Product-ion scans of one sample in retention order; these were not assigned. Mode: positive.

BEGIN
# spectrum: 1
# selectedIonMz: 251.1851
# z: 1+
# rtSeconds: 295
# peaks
56.9960;55%
59.9680;35%
99.0570;50%
101.1040;50%
135.0010;36%
195.9340;77%
224.1330;96%
228.9001;98%
234.0200;46%
235.0910;100%
END

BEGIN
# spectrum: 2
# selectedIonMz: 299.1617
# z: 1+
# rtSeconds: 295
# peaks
54.9511;14%
57.0280;28%
169.0580;12%
227.0111;14%
229.0930;12%
230.8900;44%
253.0980;13%
281.0760;100%
283.0840;36%
285.0160;16%
END

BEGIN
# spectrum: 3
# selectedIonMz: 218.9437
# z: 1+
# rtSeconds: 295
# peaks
77.0001;19%
83.0600;2%
94.9520;100%
105.0250;15%
141.0480;33%
159.0570;3%
161.0400;3%
201.0450;3%
202.0110;4%
203.1050;3%
END

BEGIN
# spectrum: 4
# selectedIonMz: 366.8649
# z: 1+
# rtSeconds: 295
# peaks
59.0421;1%
84.9440;17%
90.9530;4%
103.0070;2%
225.9971;45%
230.8620;5%
243.9880;100%
261.9680;7%
270.8890;1%
298.9430;7%
END

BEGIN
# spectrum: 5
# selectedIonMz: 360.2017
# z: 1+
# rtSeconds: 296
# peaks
99.0881;94%
100.9830;28%
102.0030;100%
115.0971;26%
123.1660;42%
158.9651;24%
162.9160;36%
163.9490;27%
216.0900;32%
218.8720;26%
END

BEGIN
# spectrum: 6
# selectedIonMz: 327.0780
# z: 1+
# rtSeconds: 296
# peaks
56.9901;9%
90.9930;10%
98.9301;12%
202.0500;15%
221.1040;74%
224.9630;20%
225.2720;11%
226.9060;8%
238.1510;7%
239.0121;100%
END

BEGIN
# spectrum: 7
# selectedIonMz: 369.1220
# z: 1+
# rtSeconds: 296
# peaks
73.0561;94%
91.0400;76%
101.0380;53%
111.0760;73%
123.0610;46%
129.0101;72%
216.0370;43%
285.0020;43%
286.0121;100%
355.9691;43%
END

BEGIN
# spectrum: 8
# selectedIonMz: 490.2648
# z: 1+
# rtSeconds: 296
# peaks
99.0230;79%
102.0670;30%
132.9950;17%
184.1220;14%
246.0250;88%
348.9840;16%
349.2860;26%
389.9390;19%
419.1731;14%
490.2671;100%
END

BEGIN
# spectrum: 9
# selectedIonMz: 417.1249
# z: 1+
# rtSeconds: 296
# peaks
72.9650;50%
90.9730;90%
216.1500;56%
216.9740;75%
222.0030;95%
279.1820;36%
344.9901;36%
346.7331;32%
347.0700;100%
389.1350;32%
END

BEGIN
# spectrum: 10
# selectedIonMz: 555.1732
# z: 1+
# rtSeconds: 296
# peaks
91.0880;54%
222.8960;42%
289.1070;42%
292.8430;63%
298.0331;92%
350.7271;100%
355.0531;59%
355.9090;70%
414.0610;50%
455.4820;72%
END

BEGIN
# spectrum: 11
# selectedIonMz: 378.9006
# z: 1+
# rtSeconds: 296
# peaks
80.9880;31%
107.0211;45%
143.0380;31%
201.9870;38%
216.1251;37%
232.1640;43%
242.9921;63%
250.1090;54%
310.9060;100%
328.8730;41%
END

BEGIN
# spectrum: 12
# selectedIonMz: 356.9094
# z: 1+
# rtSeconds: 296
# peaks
73.0520;23%
74.9651;9%
80.9920;10%
91.0041;100%
98.9721;9%
158.9820;8%
216.1541;20%
220.9250;94%
286.9550;17%
288.8441;31%
END

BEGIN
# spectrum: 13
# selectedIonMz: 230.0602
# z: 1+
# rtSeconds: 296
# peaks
54.8930;14%
88.8611;34%
100.0540;35%
146.0091;14%
147.9330;19%
174.1950;14%
184.0381;18%
186.0121;27%
202.1100;100%
212.0100;64%
END

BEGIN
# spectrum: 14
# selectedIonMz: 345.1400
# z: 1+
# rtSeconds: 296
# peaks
84.0580;6%
99.0420;10%
144.9590;13%
184.2191;7%
203.9970;10%
205.0030;29%
206.0910;17%
222.1260;43%
223.0580;55%
246.2050;100%
END

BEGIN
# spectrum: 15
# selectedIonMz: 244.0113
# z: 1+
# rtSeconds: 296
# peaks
54.9891;61%
72.8810;22%
83.0610;69%
84.9690;100%
102.1330;72%
103.0590;37%
123.1561;25%
164.0970;55%
202.0701;19%
226.0280;21%
END

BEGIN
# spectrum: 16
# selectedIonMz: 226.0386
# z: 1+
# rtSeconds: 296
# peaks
55.0231;100%
56.9370;2%
72.9950;17%
83.0940;48%
84.9630;15%
85.9540;2%
90.9840;40%
95.1001;2%
203.8670;2%
209.1010;4%
END

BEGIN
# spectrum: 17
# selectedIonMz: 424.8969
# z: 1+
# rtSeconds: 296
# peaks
81.0431;14%
90.9100;61%
99.0441;8%
164.0530;9%
220.9860;100%
234.2180;6%
288.9630;56%
300.7250;9%
302.1590;15%
375.7970;9%
END

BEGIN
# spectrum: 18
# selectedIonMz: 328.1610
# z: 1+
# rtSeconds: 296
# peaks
72.9830;8%
81.0300;9%
98.9560;20%
123.1060;16%
143.0670;17%
202.0730;17%
216.1180;10%
221.0721;77%
225.0190;39%
238.9780;100%
END

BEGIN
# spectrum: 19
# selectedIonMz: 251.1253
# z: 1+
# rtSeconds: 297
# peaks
56.9800;15%
58.9390;100%
99.0001;30%
119.9771;5%
149.0151;24%
152.8390;5%
191.0700;4%
223.0760;6%
227.8920;6%
233.0620;16%
END

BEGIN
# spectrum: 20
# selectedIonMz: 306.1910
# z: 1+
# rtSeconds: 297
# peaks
72.9910;3%
98.9851;57%
112.9811;6%
164.0300;92%
165.0200;100%
182.8860;51%
200.8870;7%
227.1860;3%
282.9131;4%
287.9440;3%
END

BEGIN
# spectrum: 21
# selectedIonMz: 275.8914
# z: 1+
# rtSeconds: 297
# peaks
57.9780;11%
80.9920;8%
85.0550;6%
90.9301;21%
98.9720;40%
100.0970;7%
202.0930;8%
204.0070;100%
221.9971;85%
235.0121;6%
END

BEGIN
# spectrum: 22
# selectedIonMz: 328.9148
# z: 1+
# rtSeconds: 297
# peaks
81.0130;6%
90.8860;7%
98.9850;100%
175.0331;5%
222.1100;6%
238.9451;6%
240.0880;17%
260.8581;8%
268.8811;7%
270.8430;5%
END

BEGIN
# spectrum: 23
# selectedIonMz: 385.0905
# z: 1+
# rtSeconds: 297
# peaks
72.9780;34%
149.0880;23%
221.0710;43%
223.0710;28%
225.0361;76%
225.9180;33%
226.9790;100%
239.0500;32%
241.0150;44%
299.0820;31%
END

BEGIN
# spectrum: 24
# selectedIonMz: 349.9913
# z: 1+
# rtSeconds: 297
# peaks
99.0440;25%
126.0310;19%
145.0901;32%
147.0350;19%
163.9971;100%
202.2020;50%
209.0251;18%
216.1421;36%
242.0800;37%
324.1400;18%
END

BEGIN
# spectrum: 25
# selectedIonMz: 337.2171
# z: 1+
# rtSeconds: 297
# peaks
57.0111;47%
58.9760;50%
87.0630;100%
123.0500;47%
193.0730;76%
202.1451;58%
230.7741;74%
268.7810;43%
269.1670;60%
319.1620;49%
END

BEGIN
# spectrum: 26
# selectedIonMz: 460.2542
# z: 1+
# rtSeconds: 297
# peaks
148.9460;71%
166.9551;100%
216.0670;40%
223.0831;60%
225.0341;74%
227.0471;68%
239.0081;65%
241.2310;40%
300.1511;44%
301.0090;89%
END

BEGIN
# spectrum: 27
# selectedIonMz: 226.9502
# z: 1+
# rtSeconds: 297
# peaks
54.9761;100%
55.9641;46%
72.9910;17%
83.0581;33%
84.0280;33%
84.9450;18%
86.9631;26%
200.0780;47%
210.0911;14%
218.1091;18%
END

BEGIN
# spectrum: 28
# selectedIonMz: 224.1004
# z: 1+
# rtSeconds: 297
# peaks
54.9960;17%
85.9970;17%
88.0150;11%
100.0270;100%
142.0191;18%
149.0240;11%
149.9500;21%
163.9511;10%
168.0311;31%
203.9030;11%
END

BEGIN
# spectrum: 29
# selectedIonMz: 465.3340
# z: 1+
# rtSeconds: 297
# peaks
72.9600;21%
102.0371;13%
223.0861;17%
334.6920;13%
335.1940;31%
343.9900;15%
360.1001;49%
361.1180;34%
362.0220;100%
432.0530;60%
END

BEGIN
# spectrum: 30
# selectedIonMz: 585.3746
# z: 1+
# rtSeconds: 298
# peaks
123.1291;34%
166.0220;30%
184.1190;84%
202.0660;46%
284.2590;100%
302.1691;21%
328.1960;17%
385.3181;39%
402.3900;18%
485.2790;53%
END

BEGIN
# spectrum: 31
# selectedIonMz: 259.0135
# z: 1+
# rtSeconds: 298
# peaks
57.9880;24%
100.9660;24%
110.9030;28%
128.8911;29%
158.9870;61%
175.0690;26%
184.9690;29%
212.9910;70%
215.0480;100%
231.0630;40%
END

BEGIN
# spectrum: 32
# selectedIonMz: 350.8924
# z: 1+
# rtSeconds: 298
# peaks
80.8990;15%
90.8940;100%
101.0760;50%
123.0010;31%
143.9251;17%
202.1170;34%
217.0761;15%
227.9451;44%
228.2730;23%
250.2121;15%
END

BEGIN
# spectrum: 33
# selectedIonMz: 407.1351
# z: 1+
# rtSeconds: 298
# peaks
56.9740;37%
202.1390;84%
228.2470;35%
246.1460;31%
271.0351;100%
334.7080;66%
337.0590;34%
356.9210;69%
357.3551;69%
389.0001;37%
END

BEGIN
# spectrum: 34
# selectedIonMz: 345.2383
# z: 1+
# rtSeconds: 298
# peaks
81.0711;2%
102.1171;12%
123.1360;3%
161.9060;1%
168.9600;3%
184.0750;2%
204.0470;34%
222.0910;100%
222.9961;2%
245.2440;2%
END

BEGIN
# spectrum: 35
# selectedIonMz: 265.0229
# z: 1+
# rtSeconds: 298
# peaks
56.9610;36%
61.9720;22%
81.0610;34%
85.0540;22%
98.9990;21%
102.0701;100%
145.0020;65%
159.0310;28%
202.1660;34%
215.1800;39%
END

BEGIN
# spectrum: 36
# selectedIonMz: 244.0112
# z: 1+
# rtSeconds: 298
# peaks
68.9190;46%
84.0850;38%
99.0861;41%
101.0291;31%
102.0830;47%
115.0930;84%
161.9191;25%
163.9780;100%
204.1560;41%
205.0070;54%
END

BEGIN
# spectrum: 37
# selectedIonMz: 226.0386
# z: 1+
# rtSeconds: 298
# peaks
54.9141;100%
69.0110;5%
79.0240;11%
81.0881;32%
91.0240;4%
95.0620;3%
105.0680;66%
147.0231;11%
197.0430;19%
208.9841;6%
END

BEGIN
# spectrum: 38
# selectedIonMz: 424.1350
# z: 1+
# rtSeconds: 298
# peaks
99.0750;100%
102.0360;21%
162.0891;6%
283.0231;32%
300.1920;7%
300.9930;14%
301.3570;7%
327.6850;7%
328.0550;7%
355.9220;7%
END

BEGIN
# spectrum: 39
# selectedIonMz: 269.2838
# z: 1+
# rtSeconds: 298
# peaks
54.9650;19%
56.9991;5%
69.0511;3%
71.0310;2%
81.0630;5%
82.9980;5%
95.1100;3%
97.0470;4%
99.0011;100%
111.0280;2%
END

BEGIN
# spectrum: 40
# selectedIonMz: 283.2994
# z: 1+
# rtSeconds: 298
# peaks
55.0210;11%
57.0620;1%
88.0701;39%
142.0500;100%
END

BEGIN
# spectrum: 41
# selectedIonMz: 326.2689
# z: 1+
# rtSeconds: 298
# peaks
56.9580;49%
71.0210;56%
85.0550;27%
88.0620;21%
88.9860;25%
117.1490;35%
121.0360;37%
163.9971;34%
183.1600;25%
326.2690;100%
END

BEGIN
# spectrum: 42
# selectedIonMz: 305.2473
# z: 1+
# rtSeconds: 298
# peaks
69.0151;46%
81.0401;6%
99.0310;7%
101.9981;8%
111.0991;100%
113.0240;19%
162.9050;8%
199.1260;6%
215.0851;7%
223.7700;6%
END

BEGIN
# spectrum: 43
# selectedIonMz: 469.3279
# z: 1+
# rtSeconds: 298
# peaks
86.0580;27%
101.9860;100%
112.0380;13%
168.0571;38%
184.0861;23%
234.2110;13%
286.2580;19%
302.1780;22%
329.1331;40%
419.2960;10%
END

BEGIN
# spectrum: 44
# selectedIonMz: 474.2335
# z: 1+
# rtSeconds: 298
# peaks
122.9670;21%
158.8850;12%
176.0120;13%
216.0910;100%
248.0770;9%
257.2050;12%
260.1480;53%
282.2340;20%
332.9930;9%
448.1761;8%
END

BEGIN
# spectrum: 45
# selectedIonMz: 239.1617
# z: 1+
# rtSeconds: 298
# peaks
72.9820;39%
86.1140;46%
90.9880;43%
98.9530;54%
116.8900;32%
125.0141;50%
156.0800;27%
184.0081;37%
221.8330;51%
222.1840;100%
END

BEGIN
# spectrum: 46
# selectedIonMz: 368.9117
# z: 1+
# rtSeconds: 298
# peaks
73.0290;6%
91.0170;12%
148.9760;87%
167.0170;85%
225.2460;4%
281.0291;19%
282.9710;6%
299.0020;100%
300.9550;12%
327.0851;19%
END

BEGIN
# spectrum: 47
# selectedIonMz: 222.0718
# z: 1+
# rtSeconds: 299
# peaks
72.9621;19%
74.0130;10%
91.0311;17%
92.0940;12%
100.0200;4%
166.0070;5%
174.0051;2%
201.8530;3%
202.2180;3%
204.0531;100%
END

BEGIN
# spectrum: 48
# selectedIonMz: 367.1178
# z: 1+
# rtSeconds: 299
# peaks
56.9310;2%
58.9920;3%
84.9830;14%
91.0010;3%
102.9851;2%
226.0331;50%
230.8890;3%
243.9470;100%
262.1120;5%
298.9610;6%
END

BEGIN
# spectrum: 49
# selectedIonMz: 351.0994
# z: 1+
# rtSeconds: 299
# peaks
56.9700;14%
91.0070;65%
122.9841;12%
202.0591;24%
210.0190;15%
228.0381;100%
246.1221;15%
282.7380;12%
283.0780;19%
333.1570;12%
END

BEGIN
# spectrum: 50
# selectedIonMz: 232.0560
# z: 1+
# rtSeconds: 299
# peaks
86.0670;11%
148.0000;11%
150.0880;12%
176.0940;16%
194.0301;22%
203.9950;100%
206.0370;24%
208.8750;19%
222.0000;11%
229.9991;10%
END

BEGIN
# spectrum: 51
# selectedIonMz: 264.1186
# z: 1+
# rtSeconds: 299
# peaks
87.0350;7%
100.9680;8%
102.0590;13%
123.1261;15%
144.0471;7%
202.2200;7%
204.1210;51%
220.0391;8%
222.1040;100%
246.0030;14%
END

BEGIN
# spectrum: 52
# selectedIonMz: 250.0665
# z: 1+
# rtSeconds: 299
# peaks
57.9620;55%
81.0650;89%
98.9930;62%
101.1021;39%
102.1070;37%
123.0691;42%
145.0690;100%
202.0640;74%
227.0350;49%
232.1481;65%
END

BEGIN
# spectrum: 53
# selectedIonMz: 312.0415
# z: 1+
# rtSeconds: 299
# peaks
73.0620;25%
90.9880;32%
91.9761;12%
175.9140;7%
221.1070;29%
222.0970;100%
225.1360;20%
226.0300;29%
239.1251;48%
240.0510;80%
END

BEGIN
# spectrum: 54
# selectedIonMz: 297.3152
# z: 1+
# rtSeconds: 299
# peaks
57.0260;18%
69.0050;9%
73.0890;28%
81.1001;10%
91.0840;33%
225.0891;41%
227.0280;100%
229.0190;15%
281.0590;11%
283.0520;19%
END

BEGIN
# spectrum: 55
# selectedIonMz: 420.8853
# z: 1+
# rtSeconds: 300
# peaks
80.9020;75%
90.8880;79%
158.8740;57%
184.1550;37%
215.9500;33%
216.9540;100%
227.0950;31%
334.9450;36%
353.0550;43%
392.7480;37%
END

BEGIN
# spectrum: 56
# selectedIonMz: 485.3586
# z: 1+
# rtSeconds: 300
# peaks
60.0381;14%
124.0881;13%
184.1840;100%
185.1640;73%
186.0370;45%
203.0760;17%
334.6750;15%
387.1510;28%
409.1350;12%
452.2200;14%
END

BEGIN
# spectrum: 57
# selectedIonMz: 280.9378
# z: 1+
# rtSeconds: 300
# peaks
56.9760;22%
72.9970;48%
80.9781;28%
82.9460;47%
90.9880;53%
144.8840;37%
225.0160;21%
264.9211;58%
266.8460;100%
267.1901;16%
END

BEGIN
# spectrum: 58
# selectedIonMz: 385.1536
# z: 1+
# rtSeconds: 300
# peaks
91.0020;32%
221.0300;20%
223.0730;29%
224.9080;35%
225.2171;20%
225.9710;41%
226.9790;100%
239.0611;24%
241.0520;50%
301.0400;27%
END

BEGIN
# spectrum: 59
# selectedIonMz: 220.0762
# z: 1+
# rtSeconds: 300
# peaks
77.0070;6%
77.9550;3%
95.0230;28%
95.9341;20%
105.0100;6%
105.9870;3%
141.0070;10%
141.9660;9%
147.9420;3%
202.0280;100%
END

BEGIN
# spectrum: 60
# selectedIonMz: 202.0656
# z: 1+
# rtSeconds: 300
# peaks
56.9631;5%
58.0000;5%
61.9281;39%
84.0910;18%
85.0841;10%
99.1080;18%
101.0220;7%
102.0581;100%
123.0581;7%
145.0280;33%
END

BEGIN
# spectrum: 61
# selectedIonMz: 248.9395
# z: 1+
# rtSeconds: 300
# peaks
56.9360;28%
59.0600;28%
86.0460;20%
104.9631;19%
118.0690;43%
137.1330;21%
161.1300;96%
193.0491;100%
225.9560;19%
231.0960;19%
END

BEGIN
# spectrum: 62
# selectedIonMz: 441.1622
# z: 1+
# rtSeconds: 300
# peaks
90.9080;4%
99.1190;100%
102.0251;18%
123.0720;5%
140.1060;12%
184.1520;12%
315.2260;4%
341.2040;14%
352.0620;44%
372.6851;4%
END

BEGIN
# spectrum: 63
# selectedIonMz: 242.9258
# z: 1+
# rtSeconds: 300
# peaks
56.9700;16%
61.9870;12%
81.0800;19%
84.0960;9%
85.0840;11%
102.0611;100%
143.0860;9%
145.0580;11%
193.1561;20%
201.9980;38%
END

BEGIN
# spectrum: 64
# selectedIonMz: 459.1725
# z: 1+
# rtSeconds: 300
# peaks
123.0960;38%
149.0820;45%
167.0310;43%
216.0410;100%
226.0210;43%
239.0771;30%
239.9790;30%
246.0650;75%
299.0220;37%
300.0950;48%
END

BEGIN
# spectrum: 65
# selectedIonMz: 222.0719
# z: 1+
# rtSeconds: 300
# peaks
72.9870;29%
75.0340;11%
91.0080;22%
93.0570;12%
99.9840;6%
148.9650;100%
177.0660;7%
178.9200;5%
205.0450;27%
208.9310;11%
END

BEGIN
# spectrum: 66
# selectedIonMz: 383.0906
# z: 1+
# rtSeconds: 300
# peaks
126.0380;22%
184.9891;7%
202.9241;6%
216.0500;43%
241.9651;100%
259.9960;12%
272.9180;10%
314.7710;9%
315.2030;8%
327.2020;10%
END

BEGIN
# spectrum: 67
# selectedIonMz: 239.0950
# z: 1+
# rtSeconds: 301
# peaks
73.0600;22%
86.1100;14%
90.9241;29%
98.9950;39%
116.8880;31%
124.9990;18%
158.0130;13%
184.0240;17%
212.0060;12%
222.0230;100%
END

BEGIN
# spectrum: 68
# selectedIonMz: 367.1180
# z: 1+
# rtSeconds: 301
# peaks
58.9230;21%
84.9540;15%
101.0840;100%
163.9301;9%
184.0600;10%
225.8340;26%
226.2160;9%
226.9750;26%
244.0540;60%
244.9921;85%
END

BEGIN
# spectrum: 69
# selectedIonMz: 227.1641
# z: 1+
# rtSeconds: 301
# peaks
54.9400;100%
56.9850;4%
69.0411;4%
73.0090;23%
83.0340;51%
84.9670;16%
90.9260;72%
102.8801;3%
121.0540;4%
188.9600;3%
END

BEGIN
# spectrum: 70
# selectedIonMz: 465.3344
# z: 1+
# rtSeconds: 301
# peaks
84.0480;22%
102.0140;25%
123.0110;25%
166.0590;52%
184.1060;34%
228.0171;18%
352.9640;18%
363.9200;20%
385.3280;100%
434.1750;22%
END

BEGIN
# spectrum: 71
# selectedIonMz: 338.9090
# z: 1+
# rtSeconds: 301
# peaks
81.0610;13%
90.9890;17%
173.1030;10%
203.0620;29%
210.8980;16%
242.8320;39%
270.8680;100%
271.3020;31%
288.8690;15%
310.9500;19%
END

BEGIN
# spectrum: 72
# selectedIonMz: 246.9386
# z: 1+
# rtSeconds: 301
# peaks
55.0091;7%
57.0051;5%
100.0820;38%
148.9120;5%
167.9880;9%
174.9430;5%
177.1020;4%
204.0400;4%
218.9890;10%
224.1091;100%
END

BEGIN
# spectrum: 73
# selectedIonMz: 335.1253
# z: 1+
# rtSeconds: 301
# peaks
81.0300;21%
102.0300;24%
120.9411;25%
150.1780;23%
164.0090;54%
185.0860;23%
202.1511;19%
212.8391;100%
233.8970;29%
268.1520;23%
END

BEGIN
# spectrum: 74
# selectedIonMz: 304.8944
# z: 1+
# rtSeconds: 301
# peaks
81.0010;12%
84.0160;7%
90.9140;26%
102.1040;33%
123.0970;21%
142.9370;6%
144.9460;14%
164.0251;100%
168.9641;14%
202.1860;17%
END

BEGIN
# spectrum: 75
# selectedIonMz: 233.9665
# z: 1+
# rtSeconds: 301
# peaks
44.9330;16%
84.9150;35%
89.0520;14%
111.0330;77%
128.9880;14%
154.9960;75%
173.0430;100%
198.9820;20%
210.8570;33%
217.1060;100%
END

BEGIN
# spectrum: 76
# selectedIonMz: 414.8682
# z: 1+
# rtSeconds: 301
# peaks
73.0001;28%
80.9870;17%
90.9810;55%
119.0311;100%
142.9931;16%
220.9050;33%
279.0080;14%
344.8480;94%
346.8770;10%
364.7211;22%
END

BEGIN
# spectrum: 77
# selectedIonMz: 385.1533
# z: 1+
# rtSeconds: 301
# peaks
73.0440;28%
111.0880;51%
129.0840;100%
147.0750;46%
226.9931;42%
227.9851;31%
242.0061;28%
247.0401;26%
285.0831;26%
355.0760;28%
END

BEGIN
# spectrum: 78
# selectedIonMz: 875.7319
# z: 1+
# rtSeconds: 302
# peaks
90.8891;27%
448.9990;11%
449.3781;92%
450.1740;50%
450.5020;100%
451.0710;10%
536.8160;13%
620.6960;16%
632.5470;11%
682.6100;9%
END

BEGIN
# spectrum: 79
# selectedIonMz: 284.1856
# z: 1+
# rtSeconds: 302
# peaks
55.0050;18%
56.9340;9%
84.0321;9%
88.0550;59%
89.1110;25%
123.1370;9%
141.9810;89%
143.0421;100%
202.0321;6%
284.1870;50%
END

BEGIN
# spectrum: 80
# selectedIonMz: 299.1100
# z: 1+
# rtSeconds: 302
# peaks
56.9740;39%
83.0570;25%
84.9730;23%
91.0100;22%
227.1140;31%
230.7460;55%
231.1200;42%
270.8690;29%
281.0050;100%
283.0710;64%
END

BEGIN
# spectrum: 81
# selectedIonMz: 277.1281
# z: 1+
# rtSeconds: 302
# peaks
56.9690;17%
140.9281;15%
156.9500;33%
159.1150;23%
177.1540;13%
179.0700;18%
182.9900;14%
221.0440;23%
235.2550;100%
259.0450;12%
END

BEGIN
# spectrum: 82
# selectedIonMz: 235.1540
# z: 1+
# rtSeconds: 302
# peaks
56.9881;100%
69.0420;7%
81.0530;14%
86.1130;33%
95.0990;7%
101.0370;6%
102.0591;26%
123.0650;26%
179.0331;81%
217.0961;7%
END

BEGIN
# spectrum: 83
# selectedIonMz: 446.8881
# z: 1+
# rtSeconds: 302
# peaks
73.0111;24%
91.0540;30%
98.9950;18%
107.0000;13%
148.8680;12%
166.9990;14%
332.9970;11%
358.9970;25%
360.9661;100%
378.8020;12%
END

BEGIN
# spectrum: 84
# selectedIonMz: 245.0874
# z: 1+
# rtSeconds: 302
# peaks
84.0640;14%
85.0040;7%
99.0990;6%
102.0610;6%
126.0560;6%
145.0260;10%
201.9711;7%
204.0670;100%
222.0811;85%
227.1410;6%
END

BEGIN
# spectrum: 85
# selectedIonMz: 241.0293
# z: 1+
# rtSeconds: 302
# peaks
55.0061;54%
56.9351;64%
69.0751;57%
82.9810;53%
85.1201;35%
91.0470;55%
104.9381;56%
111.0060;38%
159.0910;36%
223.0330;100%
END

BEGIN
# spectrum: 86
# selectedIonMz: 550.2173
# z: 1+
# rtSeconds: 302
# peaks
221.0140;60%
222.0311;57%
223.1320;86%
239.1150;87%
240.0610;88%
241.1461;100%
296.0261;46%
301.1650;43%
371.2060;48%
372.1091;47%
END

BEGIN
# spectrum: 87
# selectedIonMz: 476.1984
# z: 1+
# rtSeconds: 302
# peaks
149.0251;69%
221.9430;73%
223.1180;58%
224.0090;53%
225.9910;79%
227.0231;100%
240.0150;68%
241.1620;64%
302.0420;91%
372.3090;76%
END

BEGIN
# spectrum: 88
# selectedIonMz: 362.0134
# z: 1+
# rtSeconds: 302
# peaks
73.8810;6%
90.9430;100%
99.0981;8%
102.0711;23%
123.1040;6%
164.0820;26%
220.8400;24%
225.9040;21%
232.1351;9%
316.0561;6%
END

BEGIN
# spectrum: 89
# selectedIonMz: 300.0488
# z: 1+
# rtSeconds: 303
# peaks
57.0020;25%
81.0360;31%
86.1220;100%
123.1110;97%
143.0311;59%
158.9910;23%
193.1151;31%
202.0530;60%
216.0961;71%
250.1730;25%
END

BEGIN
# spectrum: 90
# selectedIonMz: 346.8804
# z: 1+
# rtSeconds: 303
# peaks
80.9101;68%
90.8810;19%
102.0480;41%
102.9990;21%
108.0311;17%
123.0981;15%
142.9890;46%
224.0050;100%
247.1080;25%
279.1440;14%
END

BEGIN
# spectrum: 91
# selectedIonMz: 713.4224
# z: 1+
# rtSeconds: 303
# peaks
84.0351;28%
97.1121;13%
166.1490;14%
216.1060;100%
298.0160;94%
359.0201;10%
499.2680;98%
499.6730;10%
580.4341;13%
581.1920;10%
END

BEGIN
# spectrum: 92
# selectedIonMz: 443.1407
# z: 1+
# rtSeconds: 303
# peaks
56.9911;6%
71.0471;13%
121.0840;7%
139.0461;18%
185.0611;29%
203.0831;100%
221.0350;5%
222.1140;4%
239.1460;5%
240.0960;5%
END

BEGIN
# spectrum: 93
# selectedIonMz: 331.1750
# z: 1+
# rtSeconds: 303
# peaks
81.0740;6%
87.0910;9%
90.9300;26%
98.9370;100%
108.0120;25%
177.0120;11%
217.1571;7%
228.9771;6%
262.8730;6%
271.0550;12%
END

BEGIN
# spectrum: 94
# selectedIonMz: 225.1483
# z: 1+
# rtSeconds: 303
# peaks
54.9211;97%
56.9841;7%
79.0630;15%
81.1011;42%
95.1270;11%
105.0191;100%
146.9711;12%
196.9800;33%
208.9000;8%
214.9070;8%
END

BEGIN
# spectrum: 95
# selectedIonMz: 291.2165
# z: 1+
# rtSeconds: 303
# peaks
56.9810;100%
58.9250;57%
69.0030;51%
80.8880;62%
83.0280;76%
85.0800;55%
120.9640;81%
123.0881;65%
163.1580;58%
165.0041;47%
END

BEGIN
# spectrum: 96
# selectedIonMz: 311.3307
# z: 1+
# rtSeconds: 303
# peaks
56.9321;3%
69.0120;2%
71.0670;2%
73.0290;8%
83.0700;2%
91.1040;21%
221.0771;67%
225.0121;34%
226.9010;4%
239.0870;100%
END

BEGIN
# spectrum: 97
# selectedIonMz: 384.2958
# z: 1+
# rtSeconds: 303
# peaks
58.9570;34%
81.1151;11%
85.0751;11%
102.0340;100%
184.1401;35%
193.1231;14%
202.0031;28%
234.1250;23%
261.0090;17%
284.2731;19%
END

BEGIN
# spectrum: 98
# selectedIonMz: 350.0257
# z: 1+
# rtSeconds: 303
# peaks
80.9420;24%
122.9881;63%
143.0410;26%
164.0360;91%
202.1000;100%
216.0710;73%
230.0580;27%
242.0280;73%
243.1441;26%
250.1111;56%
END

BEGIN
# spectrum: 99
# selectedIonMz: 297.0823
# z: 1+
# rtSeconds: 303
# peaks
72.9510;34%
74.0090;22%
91.0190;26%
99.0131;21%
164.0121;45%
225.9840;85%
226.9691;56%
228.0220;100%
280.0630;53%
281.8560;26%
END

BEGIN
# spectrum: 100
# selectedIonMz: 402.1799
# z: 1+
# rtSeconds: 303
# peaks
99.0541;64%
221.0250;43%
222.0780;55%
225.0700;93%
225.9810;100%
239.1520;58%
240.0160;63%
295.1121;35%
296.0310;93%
300.0820;33%
END

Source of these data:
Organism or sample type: Homo sapiens
Instrument: Orbitrap Eclipse
Sample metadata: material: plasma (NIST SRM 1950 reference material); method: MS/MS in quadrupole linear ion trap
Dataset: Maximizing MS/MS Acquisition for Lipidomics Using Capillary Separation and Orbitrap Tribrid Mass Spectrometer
